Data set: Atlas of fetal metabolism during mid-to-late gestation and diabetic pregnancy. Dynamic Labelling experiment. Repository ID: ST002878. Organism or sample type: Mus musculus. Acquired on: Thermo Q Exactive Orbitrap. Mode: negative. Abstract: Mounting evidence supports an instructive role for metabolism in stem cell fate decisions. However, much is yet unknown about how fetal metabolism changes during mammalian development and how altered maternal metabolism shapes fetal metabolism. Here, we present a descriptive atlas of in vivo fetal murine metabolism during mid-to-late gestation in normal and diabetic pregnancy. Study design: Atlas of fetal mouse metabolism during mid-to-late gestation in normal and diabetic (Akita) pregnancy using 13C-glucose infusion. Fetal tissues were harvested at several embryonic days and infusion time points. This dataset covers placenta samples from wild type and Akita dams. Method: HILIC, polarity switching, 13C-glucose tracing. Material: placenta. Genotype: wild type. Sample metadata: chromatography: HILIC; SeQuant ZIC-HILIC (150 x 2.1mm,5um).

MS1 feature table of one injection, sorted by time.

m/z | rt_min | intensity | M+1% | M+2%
175.9357 | 10.52 | 4.9e4 | - | -
96.9618 | 10.52 | 4.6e4 | - | -
611.2095 | 10.52 | 4.5e4 | - | -
611.0612 | 10.52 | 3.1e4 | - | -
769.0515 | 10.52 | 2.8e4 | - | -
254.0775 | 10.52 | 2.7e4 | - | -
942.1817 | 10.52 | 2.3e4 | - | -
237.0985 | 10.52 | 2.1e4 | - | -
715.1172 | 10.52 | 1.9e4 | - | -
156.0111 | 10.52 | 1.8e4 | - | -
116.9815 | 10.52 | 1.8e4 | - | -
291.0827 | 10.58 | 1.6e5 | 11 | -
610.1116 | 10.58 | 5.4e4 | - | -
671.0802 | 10.58 | 5.0e4 | - | -
243.0613 | 10.58 | 4.6e4 | - | -
325.0703 | 10.58 | 4.6e4 | - | -
793.0946 | 10.58 | 3.8e4 | - | -
196.0274 | 10.58 | 3.3e4 | - | -
775.0601 | 10.58 | 2.9e4 | - | -
815.0768 | 10.58 | 2.7e4 | - | -
881.7593 | 10.58 | 2.7e4 | - | -
844.2130 | 10.58 | 2.7e4 | - | -
476.0698 | 10.58 | 2.2e4 | - | -
215.0548 | 10.58 | 1.8e4 | - | -
203.0550 | 10.58 | 1.6e4 | - | -
72.7907 | 10.58 | 1.2e4 | - | -
185.1171 | 10.58 | 1.1e4 | - | -
272.8826 | 10.63 | 2.1e5 | - | -
275.0168 | 10.63 | 1.7e5 | - | -
395.0866 | 10.63 | 1.7e5 | - | -
195.9047 | 10.63 | 1.1e5 | - | -
677.0888 | 10.63 | 1.0e5 | 25 | -
128.0703 | 10.63 | 7.3e4 | - | -
254.9904 | 10.63 | 7.3e4 | - | -
478.0858 | 10.63 | 7.0e4 | - | -
187.1441 | 10.63 | 6.8e4 | - | -
336.0492 | 10.63 | 5.1e4 | - | -
576.1037 | 10.63 | 4.6e4 | - | -
113.0342 | 10.63 | 4.4e4 | - | -
192.9103 | 10.63 | 2.8e4 | - | -
693.0638 | 10.63 | 2.5e4 | - | -
278.9199 | 10.63 | 2.0e4 | - | -
105.9345 | 10.63 | 2.0e4 | - | -
99.9244 | 10.63 | 2.0e4 | - | -
330.9990 | 10.63 | 1.1e4 | - | -
97.0281 | 10.63 | 1.0e4 | - | -
234.9128 | 10.68 | 1.3e5 | - | -
252.9235 | 10.68 | 9.3e4 | - | -
293.0443 | 10.68 | 8.0e4 | - | -
463.9975 | 10.68 | 7.2e4 | - | -
352.0193 | 10.68 | 6.1e4 | - | -
312.8909 | 10.68 | 5.0e4 | - | -
166.0166 | 10.68 | 4.8e4 | - | -
194.9456 | 10.68 | 2.8e4 | - | -
154.9642 | 10.68 | 1.9e4 | - | -
526.9235 | 10.68 | 1.8e4 | - | -
569.0842 | 10.68 | 1.5e4 | - | -
111.0438 | 10.68 | 1.3e4 | - | -
625.1841 | 10.74 | 8.7e4 | - | -
308.0566 | 10.74 | 7.7e4 | - | -
118.9502 | 10.74 | 4.4e4 | - | -
216.9275 | 10.74 | 4.1e4 | - | -
286.0125 | 10.74 | 3.4e4 | - | -
189.0395 | 10.74 | 3.3e4 | - | -
661.1258 | 10.74 | 3.0e4 | - | -
200.9421 | 10.74 | 2.9e4 | - | -
71.1274 | 10.74 | 1.8e4 | - | -
687.1048 | 10.74 | 1.7e4 | - | -
356.8973 | 10.74 | 1.7e4 | - | -
178.9169 | 10.74 | 1.3e4 | - | -
127.0387 | 10.74 | 1.2e4 | - | -
276.8943 | 10.74 | 1.2e4 | - | -
290.9669 | 10.79 | 1.3e5 | - | -
189.1235 | 10.79 | 5.7e4 | - | -
191.0326 | 10.79 | 5.0e4 | - | -
662.1206 | 10.79 | 4.9e4 | - | -
319.5654 | 10.79 | 4.1e4 | - | -
111.0108 | 10.79 | 3.2e4 | - | -
211.0003 | 10.79 | 2.6e4 | - | -
402.0097 | 10.79 | 2.3e4 | - | -
198.9167 | 10.79 | 2.3e4 | - | -
308.9773 | 10.79 | 2.0e4 | - | -
621.0356 | 10.79 | 1.9e4 | - | -
234.9826 | 10.85 | 2.0e5 | - | -
147.0286 | 10.85 | 1.8e5 | - | -
371.9732 | 10.85 | 1.7e5 | - | -
405.0275 | 10.85 | 1.4e5 | - | -
130.9972 | 10.85 | 9.6e4 | - | -
217.0152 | 10.85 | 8.8e4 | - | -
332.9594 | 10.85 | 7.3e4 | - | -
310.9776 | 10.85 | 6.9e4 | - | -
450.9467 | 10.85 | 6.8e4 | 20 | -
427.0091 | 10.85 | 6.0e4 | - | -
169.0103 | 10.85 | 5.8e4 | - | -
503.9580 | 10.85 | 5.8e4 | - | -
250.9566 | 10.85 | 4.3e4 | - | -
228.9744 | 10.85 | 4.0e4 | - | -
230.9854 | 10.85 | 3.7e4 | - | -
424.0883 | 10.85 | 3.6e4 | - | -
274.9754 | 10.85 | 3.1e4 | - | -
354.9415 | 10.85 | 3.1e4 | - | -
310.9650 | 10.85 | 2.9e4 | - | -
394.9512 | 10.85 | 2.9e4 | - | -
250.9857 | 10.85 | 2.7e4 | - | -
148.9818 | 10.85 | 2.1e4 | - | -
454.9185 | 10.85 | 2.0e4 | - | -
340.9468 | 10.85 | 1.8e4 | - | -
449.9504 | 10.85 | 1.6e4 | - | -
216.0186 | 10.85 | 1.5e4 | - | -
376.9230 | 10.85 | 1.4e4 | - | -
269.2116 | 10.85 | 1.3e4 | - | -
440.8710 | 10.85 | 1.2e4 | - | -
393.9551 | 10.85 | 1.2e4 | - | -
301.5306 | 10.90 | 1.3e5 | 19 | -
773.1954 | 10.90 | 9.3e4 | 34 | -
648.0321 | 10.90 | 7.0e4 | - | -
191.0061 | 10.90 | 6.5e4 | - | -
724.0270 | 10.90 | 3.4e4 | - | -
746.0080 | 10.90 | 2.5e4 | - | -
642.0233 | 10.90 | 2.3e4 | - | -
708.0418 | 10.90 | 2.2e4 | - | -
502.9279 | 10.90 | 2.2e4 | - | -
150.9998 | 10.90 | 2.1e4 | - | -
795.1772 | 10.90 | 2.1e4 | - | -
354.0603 | 10.90 | 2.1e4 | - | -
103.0387 | 10.90 | 2.0e4 | - | -
815.1556 | 10.90 | 1.9e4 | - | -
837.1372 | 10.90 | 1.8e4 | - | -
251.0405 | 10.90 | 1.5e4 | - | -
259.9129 | 10.90 | 1.3e4 | - | -
122.0314 | 10.90 | 1.2e4 | - | -
366.0253 | 10.96 | 1.9e5 | - | -
131.0812 | 10.96 | 1.2e5 | - | -
157.0129 | 10.96 | 6.6e4 | - | -
388.0075 | 10.96 | 5.4e4 | - | -
552.9960 | 10.96 | 2.7e4 | - | -
338.0035 | 10.96 | 2.5e4 | - | -
184.9535 | 10.96 | 1.6e4 | - | -
108.0203 | 10.96 | 1.2e4 | - | -
382.8503 | 10.96 | 1.1e4 | - | -
163.1116 | 10.96 | 1.1e4 | - | -
496.9019 | 10.96 | 9.0e3 | - | -
358.0534 | 11.01 | 2.0e5 | 11 | -
175.0235 | 11.01 | 1.7e5 | - | -
398.9543 | 11.01 | 1.0e5 | - | -
205.0341 | 11.01 | 9.0e4 | - | -
264.9512 | 11.01 | 6.2e4 | - | -
376.9434 | 11.01 | 4.3e4 | - | -
220.8988 | 11.01 | 3.5e4 | - | -
458.9471 | 11.01 | 3.5e4 | - | -
168.9893 | 11.01 | 2.9e4 | - | -
241.0110 | 11.01 | 2.8e4 | - | -
424.9507 | 11.01 | 2.7e4 | - | -
415.5451 | 11.01 | 2.5e4 | - | -
380.0352 | 11.01 | 2.5e4 | - | -
161.0920 | 11.01 | 2.1e4 | - | -
832.0977 | 11.01 | 2.0e4 | - | -
442.9613 | 11.01 | 1.9e4 | - | -
550.0749 | 11.01 | 1.8e4 | - | -
540.1058 | 11.01 | 1.6e4 | - | -
599.0953 | 11.01 | 1.6e4 | - | -
286.9333 | 11.01 | 1.5e4 | - | -
700.9652 | 11.01 | 1.5e4 | - | -
300.9020 | 11.01 | 1.5e4 | - | -
408.8896 | 11.01 | 1.4e4 | - | -
117.0543 | 11.01 | 1.0e4 | - | -
234.9128 | 11.07 | 1.7e5 | - | -
252.9235 | 11.07 | 1.1e5 | - | -
238.9096 | 11.07 | 6.4e4 | - | -
260.8917 | 11.07 | 6.2e4 | - | -
312.8903 | 11.07 | 6.2e4 | - | -
263.0403 | 11.07 | 5.5e4 | - | -
438.9468 | 11.07 | 4.4e4 | - | -
480.9291 | 11.07 | 4.1e4 | - | -
368.0213 | 11.07 | 3.5e4 | - | -
382.9518 | 11.07 | 3.0e4 | - | -
294.8797 | 11.07 | 2.9e4 | - | -
330.9008 | 11.07 | 2.8e4 | - | -
187.1187 | 11.07 | 2.8e4 | - | -
311.0006 | 11.07 | 2.7e4 | - | -
295.9656 | 11.07 | 2.2e4 | - | -
291.0829 | 11.07 | 2.1e4 | - | -
217.9879 | 11.07 | 2.0e4 | - | -
166.9740 | 11.07 | 1.9e4 | - | -
236.9098 | 11.07 | 1.9e4 | - | -
235.9123 | 11.07 | 1.8e4 | - | -
276.8655 | 11.07 | 1.5e4 | - | -
175.9451 | 11.07 | 1.3e4 | - | -
310.9308 | 11.07 | 1.2e4 | - | -
200.8990 | 11.07 | 1.1e4 | - | -
344.0377 | 11.12 | 3.2e4 | - | -
260.9173 | 11.12 | 1.9e4 | - | -
305.0446 | 11.12 | 1.7e4 | - | -
314.0180 | 11.12 | 1.7e4 | - | -
166.0601 | 11.12 | 1.3e4 | - | -
312.9027 | 11.12 | 1.3e4 | - | -
258.9203 | 11.18 | 1.7e5 | - | -
326.0598 | 11.18 | 6.2e4 | - | -
116.9816 | 11.18 | 3.7e4 | - | -
445.5555 | 11.18 | 3.4e4 | 31 | -
892.1189 | 11.18 | 3.1e4 | - | -
307.9943 | 11.18 | 2.8e4 | - | -
287.0515 | 11.18 | 2.6e4 | - | -
125.8989 | 11.18 | 1.4e4 | - | -
117.0180 | 11.24 | 9.6e4 | - | -
154.9973 | 11.24 | 8.7e4 | - | -
368.9982 | 11.24 | 8.3e4 | - | -
279.0720 | 11.24 | 4.1e4 | - | -
333.0784 | 11.24 | 4.1e4 | - | -
390.9802 | 11.24 | 3.4e4 | - | -
818.2601 | 11.24 | 2.7e4 | 65 | -
404.1301 | 11.24 | 2.5e4 | - | -
199.1054 | 11.24 | 2.4e4 | - | -
256.8949 | 11.24 | 2.1e4 | - | -
261.0066 | 11.24 | 1.3e4 | - | -
141.0543 | 11.24 | 9.2e3 | - | -
304.0602 | 11.29 | 2.0e5 | - | -
740.1856 | 11.29 | 1.4e5 | 29 | -
462.0657 | 11.29 | 5.4e4 | - | -
762.1675 | 11.29 | 4.2e4 | - | -
230.5287 | 11.29 | 4.0e4 | - | -
369.5887 | 11.29 | 3.3e4 | - | -
259.9200 | 11.29 | 3.0e4 | - | -
325.0339 | 11.29 | 2.2e4 | - | -
238.8690 | 11.29 | 2.1e4 | - | -
237.8702 | 11.29 | 2.0e4 | - | -
321.0104 | 11.29 | 1.4e4 | - | -
103.0023 | 11.29 | 1.3e4 | - | -
99.0075 | 11.29 | 1.2e4 | - | -
153.0656 | 11.35 | 5.1e4 | - | -
615.0901 | 11.35 | 5.0e4 | 22 | -
196.9276 | 11.35 | 4.4e4 | - | -
554.0851 | 11.35 | 4.4e4 | - | -
149.9852 | 11.35 | 3.3e4 | - | -
240.8700 | 11.35 | 3.2e4 | - | -
234.8713 | 11.35 | 1.8e4 | - | -
899.2869 | 11.35 | 1.8e4 | - | -
240.8887 | 11.35 | 1.6e4 | - | -
438.8451 | 11.35 | 1.4e4 | - | -
329.8953 | 11.35 | 1.0e4 | - | -
336.8975 | 11.41 | 1.1e5 | 22 | 9
224.9149 | 11.41 | 6.1e4 | - | -
422.0863 | 11.41 | 3.3e4 | - | -
291.1993 | 11.41 | 1.8e4 | - | -
167.9432 | 11.41 | 1.6e4 | - | -
196.8938 | 11.41 | 1.4e4 | - | -
304.9003 | 11.41 | 1.2e4 | - | -
414.8744 | 11.41 | 1.1e4 | - | -
184.0602 | 11.41 | 1.1e4 | - | -
103.9976 | 11.41 | 1.1e4 | - | -
302.9274 | 11.41 | 1.0e4 | - | -
250.0359 | 11.41 | 8.9e3 | - | -
422.8427 | 11.41 | 8.9e3 | - | -
543.9639 | 11.46 | 1.2e5 | 11 | -
386.0325 | 11.46 | 1.1e5 | 11 | -
565.9456 | 11.46 | 5.7e4 | - | -
396.8640 | 11.46 | 2.7e4 | - | -
587.9278 | 11.46 | 2.6e4 | - | -
236.9208 | 11.46 | 2.4e4 | - | -
420.8538 | 11.46 | 2.1e4 | - | -
198.9354 | 11.46 | 2.1e4 | - | -
436.8266 | 11.46 | 1.7e4 | - | -
218.9097 | 11.46 | 1.6e4 | - | -
302.0508 | 11.46 | 1.5e4 | - | -
214.9381 | 11.46 | 1.4e4 | - | -
254.9062 | 11.46 | 1.4e4 | - | -
172.9278 | 11.46 | 1.1e4 | - | -
277.9308 | 11.46 | 1.1e4 | - | -
229.0709 | 11.46 | 1.1e4 | - | -
597.0799 | 11.46 | 9.4e3 | - | -
244.9049 | 11.52 | 4.6e4 | - | -
294.9029 | 11.52 | 3.1e4 | - | -
335.9012 | 11.52 | 3.1e4 | - | -
136.9607 | 11.52 | 2.7e4 | - | -
211.1051 | 11.52 | 2.1e4 | - | -
360.8868 | 11.52 | 2.0e4 | - | -
484.8782 | 11.52 | 1.4e4 | - | -
268.9238 | 11.52 | 1.3e4 | - | -
321.8947 | 11.52 | 1.2e4 | - | -
347.9867 | 11.52 | 1.1e4 | - | -
122.0234 | 11.52 | 1.1e4 | - | -
242.8720 | 11.52 | 9.7e3 | - | -
280.8817 | 11.52 | 9.4e3 | - | -
204.0325 | 11.58 | 8.2e4 | - | -
248.0227 | 11.58 | 5.8e4 | - | -
583.1005 | 11.58 | 5.6e4 | - | -
158.9428 | 11.58 | 3.9e4 | - | -
334.8950 | 11.58 | 2.1e4 | - | -
376.8600 | 11.58 | 1.9e4 | - | -
277.9239 | 11.58 | 1.8e4 | - | -
604.0683 | 11.58 | 1.8e4 | - | -
330.9210 | 11.58 | 1.4e4 | - | -
370.8682 | 11.58 | 1.4e4 | - | -
312.9133 | 11.58 | 1.3e4 | - | -
458.8377 | 11.58 | 1.1e4 | - | -
166.0459 | 11.58 | 1.1e4 | - | -
351.8592 | 11.58 | 9.9e3 | - | -
238.9000 | 11.58 | 8.8e3 | - | -
146.0445 | 11.63 | 1.7e5 | - | -
228.9309 | 11.63 | 1.5e5 | - | -
218.0296 | 11.63 | 9.2e4 | - | -
174.0396 | 11.63 | 8.0e4 | - | -
601.0075 | 11.63 | 6.5e4 | - | -
156.9538 | 11.63 | 4.0e4 | - | -
126.0547 | 11.63 | 3.0e4 | - | -
310.8769 | 11.63 | 2.6e4 | - | -
258.9027 | 11.63 | 2.2e4 | - | -
264.9077 | 11.63 | 2.1e4 | - | -
398.8719 | 11.63 | 1.8e4 | - | -
332.8960 | 11.63 | 1.2e4 | - | -
357.8832 | 11.63 | 1.1e4 | - | -
177.9018 | 11.63 | 9.2e3 | - | -
208.9336 | 11.69 | 1.3e5 | - | -
286.9113 | 11.69 | 7.4e4 | - | -
210.9306 | 11.69 | 5.4e4 | - | -
622.9890 | 11.69 | 4.7e4 | - | -
257.9240 | 11.69 | 4.6e4 | - | -
288.9083 | 11.69 | 3.2e4 | - | -
246.9909 | 11.69 | 3.1e4 | - | -
380.8608 | 11.69 | 2.8e4 | - | -
125.8990 | 11.69 | 1.5e4 | - | -
237.9313 | 11.69 | 1.3e4 | - | -
270.8880 | 11.69 | 1.2e4 | - | -
100.0391 | 11.69 | 1.1e4 | - | -
457.6014 | 11.75 | 2.9e4 | - | -
916.2108 | 11.75 | 2.9e4 | - | -
145.0129 | 11.75 | 1.8e4 | - | -
209.9333 | 11.75 | 1.3e4 | - | -
111.0438 | 11.75 | 1.0e4 | - | -
345.1268 | 11.80 | 2.0e5 | 15 | -
244.1657 | 11.80 | 8.2e4 | - | -
367.1087 | 11.80 | 7.0e4 | - | -
134.8933 | 11.80 | 4.9e4 | - | -
99.9244 | 11.80 | 4.3e4 | - | -
421.1219 | 11.80 | 3.4e4 | - | -
443.1038 | 11.80 | 3.1e4 | - | -
201.0868 | 11.80 | 2.7e4 | - | -
136.8904 | 11.80 | 1.5e4 | - | -
296.0074 | 11.80 | 1.5e4 | - | -
534.2320 | 11.80 | 1.5e4 | - | -
127.0387 | 11.80 | 1.3e4 | - | -
268.9007 | 11.80 | 1.1e4 | - | -
519.0456 | 11.85 | 8.7e4 | - | -
507.1790 | 11.85 | 5.8e4 | - | -
541.0276 | 11.85 | 4.3e4 | - | -
529.1608 | 11.85 | 2.1e4 | - | -
205.0530 | 11.85 | 2.0e4 | - | -
273.1926 | 11.85 | 1.6e4 | - | -
207.1380 | 11.85 | 1.3e4 | - | -
127.0023 | 11.85 | 1.2e4 | - | -
119.0336 | 11.85 | 1.1e4 | - | -
215.0915 | 11.85 | 9.0e3 | - | -
291.0544 | 11.91 | 1.8e5 | - | -
353.1771 | 11.91 | 1.4e5 | - | -
419.1487 | 11.91 | 1.0e5 | - | -
287.0383 | 11.91 | 8.9e4 | - | -
115.9193 | 11.91 | 8.7e4 | - | -
146.0940 | 11.91 | 8.3e4 | - | -
356.1850 | 11.91 | 8.2e4 | - | -
203.0557 | 11.91 | 7.4e4 | - | -
334.1408 | 11.91 | 7.3e4 | - | -
181.0581 | 11.91 | 7.3e4 | - | -
433.1433 | 11.91 | 7.2e4 | - | -
143.0812 | 11.91 | 6.8e4 | - | -
269.0725 | 11.91 | 6.6e4 | - | -
459.1413 | 11.91 | 5.4e4 | - | -
427.0070 | 11.91 | 4.9e4 | - | -
457.0187 | 11.91 | 4.7e4 | - | -
162.9563 | 11.91 | 4.6e4 | - | -
455.1257 | 11.91 | 4.0e4 | - | -
267.0358 | 11.91 | 3.9e4 | - | -
223.0870 | 11.91 | 3.8e4 | - | -
397.0395 | 11.91 | 3.2e4 | - | -
329.1588 | 11.91 | 3.2e4 | - | -
199.0687 | 11.91 | 3.1e4 | - | -
225.0821 | 11.91 | 3.1e4 | - | -
379.0290 | 11.91 | 2.8e4 | - | -
408.9964 | 11.91 | 2.7e4 | - | -
205.0763 | 11.91 | 2.7e4 | - | -
343.0332 | 11.91 | 2.5e4 | - | -
186.1123 | 11.91 | 2.3e4 | - | -
525.1128 | 11.91 | 2.3e4 | - | -
154.0608 | 11.91 | 2.2e4 | - | -
308.0986 | 11.91 | 2.1e4 | - | -
379.0418 | 11.91 | 2.1e4 | - | -
385.0157 | 11.91 | 2.1e4 | - | -
345.0587 | 11.91 | 2.0e4 | - | -
263.0675 | 11.91 | 2.0e4 | - | -
363.0265 | 11.91 | 1.9e4 | - | -
327.0480 | 11.91 | 1.9e4 | - | -
479.0005 | 11.91 | 1.8e4 | - | -
201.0635 | 11.91 | 1.8e4 | - | -
504.9844 | 11.91 | 1.8e4 | - | -
303.0120 | 11.91 | 1.8e4 | - | -
165.0631 | 11.91 | 1.7e4 | - | -
476.1433 | 11.91 | 1.6e4 | - | -
466.9996 | 11.91 | 1.6e4 | - | -
241.0853 | 11.91 | 1.5e4 | - | -
386.1810 | 11.91 | 1.4e4 | - | -
114.0183 | 11.91 | 1.4e4 | - | -
